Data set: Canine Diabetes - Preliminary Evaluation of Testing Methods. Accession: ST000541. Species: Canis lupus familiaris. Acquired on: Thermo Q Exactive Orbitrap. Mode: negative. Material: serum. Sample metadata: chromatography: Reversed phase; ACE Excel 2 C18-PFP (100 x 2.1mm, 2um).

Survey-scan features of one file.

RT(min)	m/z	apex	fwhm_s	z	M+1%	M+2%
2.22	260.0449	1.5e5	5	1	12	-
2.22	198.0384	9.5e4	5	-	-	-
2.22	147.0663	9.3e4	4	-	-	-
2.22	193.0174	7.4e4	6	-	-	-
2.22	88.0400	7.3e4	5	-	-	-
2.22	181.0132	6.8e4	3	-	-	-
2.22	198.0746	6.7e4	5	-	-	-
2.22	235.0320	5.6e4	4	-	-	-
2.22	284.0254	4.8e4	4	-	-	-
2.22	274.0017	4.5e4	5	-	-	-
2.22	265.9885	3.4e4	4	-	-	-
2.23	89.0099	2.0e5	28	-	-	-
2.23	242.0281	5.2e4	4	-	-	-
2.23	152.0467	4.2e4	4	-	-	-
2.23	170.8708	3.4e4	6	-	-	-
2.26	160.8420	3.6e5	13	-	-	-
2.26	162.8391	3.4e5	13	-	-	-
2.26	219.0774	1.1e5	5	-	-	-
2.26	206.0491	8.8e4	5	-	-	-
2.26	129.0558	7.2e4	8	-	-	-
2.29	121.0328	4.7e5	5	-	-	-
2.29	228.9963	3.4e5	4	-	-	-
2.29	73.0289	2.9e5	7	-	-	-
2.29	185.0066	2.4e5	4	-	-	-
2.29	99.0085	1.2e5	6	-	-	-
2.29	188.0022	1.2e5	5	-	-	-
2.29	164.8360	1.1e5	13	-	-	-
2.29	174.9776	1.0e5	5	-	-	-
2.29	139.0012	8.0e4	3	-	-	-
2.29	257.0277	7.9e4	3	-	-	-
2.29	206.9882	7.0e4	5	-	-	-
2.29	197.8078	4.9e4	5	-	-	-
2.29	290.9670	4.5e4	4	-	-	-
2.29	244.9611	4.4e4	4	-	-	-
2.29	334.9561	4.1e4	4	-	-	-
2.29	112.0404	3.6e4	18	-	-	-
2.29	250.9781	3.6e4	3	-	-	-
2.30	243.0484	1.6e5	4	-	-	-
2.30	195.8110	4.2e4	5	-	-	-
2.31	255.8220	4.9e4	5	-	-	-
2.31	257.8191	4.5e4	9	-	-	-
2.31	201.0165	3.6e4	5	-	-	-
2.32	215.0732	2.8e5	4	-	-	-
2.32	276.9875	2.1e5	5	-	-	-
2.32	346.1253	2.0e5	4	-	-	-
2.32	291.0398	1.9e5	4	-	-	-
2.32	214.0769	7.1e4	4	-	-	-
2.32	210.9723	7.0e4	14	-	-	-
2.32	222.9691	6.9e4	5	-	-	-
2.32	246.9549	6.5e4	5	-	-	-
2.32	163.0247	6.2e4	5	-	-	-
2.32	280.0519	5.9e4	3	-	-	-
2.32	359.0270	4.3e4	4	-	-	-
2.32	297.0567	4.2e4	3	-	-	-
2.32	176.0385	4.1e4	5	-	-	-
2.32	335.0297	4.0e4	3	-	-	-
2.32	286.0680	3.7e4	3	-	-	-
2.32	192.9359	3.5e4	5	-	-	-
2.32	360.1048	3.4e4	3	-	-	-
2.33	232.9978	4.6e5	5	1	6	-
2.33	101.0242	2.8e5	6	-	-	-
2.33	160.9985	2.7e5	5	1	3	33
2.33	278.0547	1.6e5	4	-	-	-
2.33	378.0786	1.3e5	4	-	-	-
2.33	143.0324	1.3e5	5	-	-	-
2.33	320.9772	1.0e5	5	-	-	-
2.33	202.9645	1.0e5	5	-	-	-
2.33	239.0148	8.1e4	5	-	-	-
2.33	193.0095	7.9e4	5	-	-	-
2.33	300.9851	7.0e4	5	-	-	-
2.33	400.0607	5.3e4	4	-	-	-
2.33	290.0999	5.2e4	3	-	-	-
2.33	310.0657	4.4e4	5	-	-	-
2.33	216.9935	4.1e4	5	-	-	-
2.33	297.0090	4.0e4	4	-	-	-
2.33	244.0936	3.9e4	3	-	-	-
2.33	85.0290	3.5e4	6	-	-	-
2.33	283.0047	3.4e4	5	-	-	-
2.35	147.0662	3.3e4	3	-	-	-
2.38	232.9027	2.4e5	303	-	-	-
2.38	89.0099	2.1e5	17	-	-	-
2.38	102.0557	1.6e5	5	-	-	-
2.39	145.0619	3.4e5	5	-	-	-
2.40	213.0492	4.6e4	4	-	-	-
2.40	197.8080	4.5e4	5	-	-	-
2.41	198.9363	1.4e5	72	-	-	-
2.44	263.0032	1.2e5	4	-	-	-
2.44	197.0313	3.6e4	4	-	-	-
2.46	219.0135	1.5e5	5	-	-	-
2.46	280.9837	6.5e4	5	-	-	-
2.46	208.9848	5.1e4	4	-	-	-
2.47	150.0183	9.8e4	4	-	-	-
2.47	152.0231	9.0e4	5	-	-	-
2.47	187.0028	6.1e4	4	-	-	-
2.47	265.0188	4.9e4	4	-	-	-
2.47	159.0298	3.4e4	10	-	-	-
2.48	148.9546	2.4e5	12	-	-	-
2.48	183.0332	1.5e5	7	-	-	-
2.48	249.0071	9.2e4	5	-	-	-
2.48	208.9169	5.9e4	226	-	-	-
